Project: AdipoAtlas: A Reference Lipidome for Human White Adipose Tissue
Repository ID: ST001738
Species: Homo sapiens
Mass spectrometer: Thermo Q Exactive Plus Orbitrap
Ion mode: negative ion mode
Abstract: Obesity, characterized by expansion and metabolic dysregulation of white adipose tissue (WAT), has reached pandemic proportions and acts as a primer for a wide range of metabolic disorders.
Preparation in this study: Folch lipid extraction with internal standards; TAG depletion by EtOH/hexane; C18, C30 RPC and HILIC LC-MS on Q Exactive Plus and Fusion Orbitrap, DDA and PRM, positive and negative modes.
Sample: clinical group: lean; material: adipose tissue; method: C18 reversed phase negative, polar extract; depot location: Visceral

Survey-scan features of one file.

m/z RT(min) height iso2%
189.113 1.23 1.8e5 -
270.961 1.23 1.1e5 -
222.985 1.23 8.0e4 -
181.087 1.23 7.8e4 -
252.073 1.23 4.9e4 -
137.024 1.23 1.6e5 -
177.049 1.23 1.0e5 -
245.139 1.23 6.4e4 -
255.124 1.23 5.0e4 -
262.959 1.23 4.6e4 -
259.924 1.23 4.3e4 -
201.113 1.24 2.7e5 -
369.228 1.24 6.0e4 -
176.979 1.24 5.6e4 -
157.087 1.25 2.6e5 -
165.069 1.25 1.5e5 -
211.098 1.25 1.1e5 -
241.145 1.25 9.5e4 -
209.085 1.25 5.3e4 -
424.955 1.26 6.7e4 -
203.129 1.26 6.3e4 -
228.160 1.26 5.8e4 -
168.030 1.26 5.5e4 -
183.103 1.27 2.8e5 -
209.039 1.27 2.0e5 -
225.113 1.27 1.0e5 -
422.957 1.27 1.0e5 -
360.828 1.27 9.9e4 -
239.129 1.27 8.0e4 -
358.831 1.27 6.9e4 -
179.028 1.27 4.7e4 -
138.020 1.28 7.3e5 -
209.095 1.28 8.2e4 -
369.174 1.28 7.7e4 -
299.132 1.28 7.5e4 -
159.103 1.29 4.4e5 -
213.075 1.29 1.5e5 -
215.129 1.29 8.9e4 -
193.051 1.29 5.8e4 -
362.826 1.29 5.5e4 -
227.129 1.30 1.1e5 -
228.010 1.30 5.7e4 -
173.118 1.31 4.0e5 -
139.023 1.31 5.0e4 -
190.888 1.31 4.5e4 -
150.002 1.32 1.3e5 -
242.176 1.33 1.3e6 -
342.175 1.33 1.5e5 -
320.953 1.33 1.3e5 -
322.951 1.33 9.3e4 -
197.118 1.33 4.9e4 -
191.932 1.33 4.7e4 -
223.055 1.34 9.7e5 5
185.118 1.34 1.5e5 -
336.859 1.34 8.1e4 -
313.120 1.34 4.5e4 -
160.106 1.34 4.4e4 -
231.932 1.36 2.1e5 -
265.875 1.36 7.4e4 -
145.942 1.36 5.0e4 -
141.092 1.36 8.3e4 -
310.164 1.36 6.4e4 -
165.979 1.37 3.7e5 10
267.002 1.37 2.7e5 -
162.026 1.37 2.0e5 -
280.073 1.37 9.0e4 -
472.834 1.37 6.4e4 -
174.122 1.37 4.6e4 -
300.963 1.38 8.6e5 67
304.959 1.38 1.3e5 -
269.001 1.38 1.3e5 -
329.233 1.38 4.5e4 -
169.087 1.39 2.8e5 -
263.878 1.39 1.3e5 -
469.059 1.39 4.8e4 -
152.035 1.40 2.8e5 -
310.992 1.40 2.0e5 47
353.161 1.40 7.5e4 -
159.887 1.40 6.5e4 -
207.919 1.40 5.2e4 -
308.864 1.40 4.4e4 -
204.062 1.40 4.1e4 -
125.097 1.41 7.6e4 -
400.859 1.41 4.2e4 -
171.103 1.43 4.1e5 -
237.070 1.43 2.0e5 -
199.134 1.43 1.8e5 -
217.144 1.43 5.8e4 -
443.831 1.43 4.6e4 -
145.931 1.43 5.0e4 -
187.134 1.44 1.2e5 -
338.859 1.44 5.5e4 -
239.903 1.46 6.2e4 -
122.894 1.49 7.3e4 -
249.153 1.49 5.2e4 -
116.921 1.50 1.5e5 -
123.902 1.50 1.4e5 -
196.885 1.50 5.5e4 -
202.929 1.50 4.1e4 -
217.865 1.53 5.7e5 -
115.921 1.54 1.1e6 -
215.868 1.54 8.6e5 -
280.192 1.54 9.8e4 -
288.937 1.54 4.5e4 -
115.076 1.54 4.0e4 -
223.902 1.55 4.1e4 -
187.874 1.55 1.3e5 -
262.933 1.55 4.1e4 -
132.868 1.56 8.7e5 -
114.934 1.56 1.0e5 -
166.051 1.56 8.4e4 -
119.907 1.56 7.4e4 -
267.074 1.56 4.1e4 -
221.842 1.56 4.0e4 -
207.837 1.57 3.6e5 -
221.082 1.58 1.2e6 -
115.921 1.58 1.2e6 -
289.069 1.58 1.0e5 -
189.871 1.58 8.8e4 -
180.982 1.58 5.1e4 -
117.919 1.58 4.5e4 -
236.929 1.58 4.1e4 -
205.840 1.59 3.9e5 -
146.923 1.59 1.1e5 -
228.960 1.59 7.0e4 -
173.926 1.61 5.6e5 -
117.929 1.61 2.3e5 -
134.988 1.61 1.0e5 -
233.931 1.61 5.7e4 -
125.899 1.61 5.1e4 -
150.983 1.62 2.7e5 -
144.923 1.62 2.4e5 -
209.834 1.62 1.3e5 -
211.134 1.62 7.9e4 -
152.978 1.62 6.4e4 -
213.873 1.62 6.3e4 -
241.946 1.62 4.9e4 -
197.808 1.62 6.0e4 -
125.873 1.63 4.1e5 -
163.941 1.63 6.9e4 -
163.847 1.63 6.9e4 -
298.202 1.63 5.5e4 -
235.926 1.64 7.5e5 -
225.897 1.64 6.3e5 -
127.870 1.64 2.9e5 -
297.107 1.64 2.5e5 -
339.074 1.64 7.9e4 -
103.920 1.64 7.5e4 -
153.912 1.64 4.1e4 -
229.874 1.65 8.5e4 -
290.197 1.65 4.6e4 -
129.867 1.65 4.4e4 -
227.894 1.66 2.1e5 -
174.926 1.66 7.7e4 -
307.856 1.67 7.5e4 -
135.902 1.67 4.5e4 -
179.936 1.67 4.2e4 -
207.931 1.68 5.3e5 -
197.902 1.68 2.8e5 -
129.936 1.68 2.0e5 -
213.150 1.68 4.3e4 -
199.899 1.69 9.7e4 -
371.901 1.69 6.4e4 -
375.843 1.69 4.4e4 -
165.894 1.69 4.3e4 -
187.942 1.70 8.7e4 -
118.927 1.70 6.5e4 -
304.909 1.70 5.1e4 -
161.850 1.71 7.0e4 -
229.144 1.73 8.5e4 -
388.207 1.73 5.1e4 -
359.871 1.73 4.1e4 -
236.078 1.74 1.2e5 -
253.145 1.74 9.5e4 -
219.863 1.74 9.3e4 -
219.845 1.75 6.4e4 -
427.858 1.75 4.1e4 -
148.939 1.76 4.9e4 -
193.087 1.77 1.9e5 -
148.919 1.78 5.3e4 -
195.811 1.78 4.8e4 -
135.031 1.79 1.7e5 -
184.916 1.79 5.5e4 -
163.897 1.82 1.3e5 -
261.107 1.83 5.3e4 -
157.863 1.83 5.1e4 -
288.937 1.85 5.5e4 -
177.092 1.85 5.1e4 -
136.892 1.85 4.8e4 -
115.921 1.86 1.1e6 -
295.155 1.87 5.0e4 -
160.957 1.90 5.9e4 -
162.954 1.91 4.0e4 -
192.929 1.92 1.6e5 -
293.087 1.92 8.8e4 -
113.926 1.93 4.9e4 -
246.886 1.97 4.1e4 -
288.937 1.98 6.0e4 -
134.895 1.99 1.4e5 -
214.051 2.02 5.2e4 -
610.292 2.03 1.1e5 -
236.105 2.09 8.1e5 -
293.184 2.10 9.2e4 -
559.109 2.10 5.7e4 -
382.153 2.10 5.3e4 -
351.134 2.12 1.4e5 -
413.125 2.12 6.1e4 -
223.134 2.12 4.8e4 -
422.035 2.12 4.1e4 -
428.069 2.13 3.9e5 -
418.041 2.13 3.9e5 -
423.134 2.13 1.8e5 -
211.134 2.13 1.7e5 -
376.098 2.13 1.4e5 -
207.139 2.13 6.1e4 -
353.132 2.13 5.1e4 -
295.179 2.15 5.4e4 -
597.063 2.15 4.8e4 -
361.163 2.16 1.2e6 -
438.098 2.16 3.1e5 -
430.066 2.16 1.2e5 -
387.287 2.16 1.1e5 -
529.075 2.16 6.5e4 -
430.154 2.16 6.3e4 -
506.086 2.16 4.4e4 -
237.109 2.17 1.4e5 -
491.121 2.17 1.3e5 -
611.317 2.17 1.1e5 -
272.036 2.17 7.2e4 -
377.137 2.17 6.0e4 -
329.153 2.18 1.5e5 -
587.359 2.18 8.6e4 -
267.160 2.18 6.3e4 -
419.122 2.19 6.0e4 -
393.072 2.19 4.3e4 -
236.105 2.19 9.6e5 -
221.155 2.19 6.5e5 -
420.038 2.19 2.1e5 -
378.153 2.19 1.0e5 -
331.150 2.19 5.9e4 -
401.103 2.19 5.3e4 -
383.072 2.19 5.2e4 -
433.093 2.19 5.1e4 -
409.145 2.20 6.4e5 -
429.151 2.20 3.0e5 -
362.167 2.20 2.4e5 -
393.101 2.20 2.0e5 -
220.146 2.20 2.0e5 -
461.088 2.20 1.2e5 -
209.155 2.20 7.4e4 -
640.271 2.20 7.1e4 -
419.044 2.20 7.0e4 -
609.341 2.20 6.5e4 -
337.183 2.20 5.8e4 -
391.074 2.20 5.7e4 -
612.320 2.20 4.2e4 -
309.171 2.21 8.1e5 -
381.150 2.21 2.1e5 -
422.104 2.21 9.0e4 -
429.073 2.21 8.1e4 -
210.077 2.21 6.5e4 -
279.160 2.21 4.2e4 -
497.138 2.22 1.1e5 -
377.158 2.22 7.1e4 -
146.923 2.23 1.1e5 -
187.134 2.24 1.7e5 -
310.174 2.24 1.5e5 -
288.937 2.26 6.0e4 -
132.868 2.31 1.2e6 -
396.247 2.31 5.3e4 -
307.116 2.32 1.1e5 -
195.139 2.33 3.1e5 -
395.244 2.33 2.0e5 -
288.937 2.33 6.1e4 -
115.921 2.34 9.2e5 -
116.928 2.38 1.3e6 -
132.868 2.38 1.2e6 -
288.937 2.38 6.7e4 -
201.150 2.38 4.5e4 -
176.962 2.38 6.6e4 -
112.986 2.41 1.1e6 -
548.091 2.41 5.9e4 34
132.868 2.42 1.2e6 -
558.119 2.42 6.7e4 -
227.129 2.45 6.6e4 -
132.868 2.50 1.1e6 -
194.924 2.50 6.5e4 -
336.859 2.50 6.1e4 -
194.082 2.51 2.3e5 -
163.847 2.54 6.7e4 -
157.863 2.54 4.5e4 -
215.165 2.54 4.5e4 -
390.874 2.57 4.6e4 -
112.986 2.58 1.2e6 -
249.978 2.58 2.6e5 -
388.874 2.58 1.2e5 -
294.953 2.58 6.7e4 -
384.862 2.58 6.6e4 -
197.808 2.58 4.1e4 -
320.886 2.59 2.2e5 -
456.861 2.59 9.3e4 -
161.850 2.59 5.3e4 -
239.949 2.60 1.4e5 -
189.932 2.60 5.5e4 -
249.150 2.61 8.9e4 -
288.937 2.61 6.6e4 -
310.858 2.61 6.1e4 -
112.986 2.66 1.2e6 -
260.916 2.66 4.8e4 -
132.868 2.67 1.2e6 -
380.069 2.67 6.6e5 4
477.967 2.67 4.8e4 -
293.087 2.70 6.5e4 -
267.197 2.74 1.9e5 -
187.861 2.76 4.8e4 -
311.186 2.78 7.1e4 -
329.991 2.78 4.5e4 -
162.839 2.79 1.5e5 -
311.223 2.79 5.0e4 -
286.051 2.80 1.8e5 -
132.868 2.81 1.2e6 -
241.145 2.81 3.9e4 -
325.202 2.82 5.4e4 -
291.103 2.82 4.2e4 -
327.994 2.83 6.4e4 -
157.123 2.83 7.3e4 -
229.920 2.84 5.7e4 -
293.120 2.86 4.7e4 -
297.153 2.87 5.3e5 -
323.107 2.88 9.5e4 -
365.140 2.88 4.8e4 -
267.151 2.88 4.0e4 -
401.123 2.89 1.4e5 -
395.106 2.89 7.7e4 -
479.066 2.89 3.9e4 -
350.126 2.90 1.3e5 -
469.110 2.90 7.3e4 -
463.093 2.90 6.1e4 -
411.078 2.90 5.0e4 -
210.950 2.90 4.0e4 -
333.135 2.91 6.4e5 -
438.258 2.91 6.4e4 -
553.285 2.91 4.9e4 -
132.868 2.92 1.2e6 -
231.918 2.93 4.3e4 -
437.254 2.95 2.5e5 -
288.937 2.97 7.2e4 -
288.936 3.01 6.6e4 -
171.139 3.04 1.1e5 -
293.140 3.05 6.1e4 -
288.937 3.07 7.5e4 -
230.766 3.08 1.4e5 -
164.836 3.08 5.4e4 -
160.842 3.09 1.5e5 -
232.764 3.09 1.4e5 -
234.761 3.09 9.7e4 -
239.165 3.09 4.9e4 -
299.919 3.13 4.6e4 -
524.849 3.14 6.4e4 -
104.947 3.15 1.9e5 -
660.168 3.15 4.9e4 -
277.181 3.17 1.4e5 -
239.067 3.20 9.2e4 -
322.166 3.20 6.4e4 -
288.937 3.29 9.1e4 -
592.837 3.29 4.4e4 -
295.174 3.29 3.9e4 -
132.868 3.33 1.3e6 -
396.891 3.34 8.2e4 -
322.887 3.35 5.7e4 -
328.904 3.36 8.5e4 -
288.937 3.37 8.0e4 -
339.218 3.38 4.7e4 -
501.100 3.41 5.5e4 -
266.140 3.41 4.1e4 -
330.899 3.41 4.0e4 -
132.868 3.41 1.3e6 -
288.937 3.45 8.3e4 -
356.925 3.45 4.0e4 -
195.139 3.49 6.8e4 -
450.926 3.50 2.9e5 90
277.144 3.50 4.0e4 -
132.868 3.51 1.2e6 -
312.172 3.52 2.7e5 -
234.158 3.56 3.7e5 -
394.296 3.56 1.4e5 -
247.170 3.56 8.6e4 -
303.154 3.59 1.5e5 -
433.267 3.59 7.3e4 -
167.837 3.60 9.6e4 -
300.067 3.60 8.1e4 -
441.127 3.60 3.9e4 -
379.156 3.61 2.4e5 -
515.131 3.61 4.0e4 -
447.144 3.64 8.8e4 -
393.250 3.64 4.2e4 -
479.265 3.65 5.9e4 -
213.150 3.66 5.9e4 -
279.163 3.69 4.6e4 -
309.174 3.70 1.2e6 -
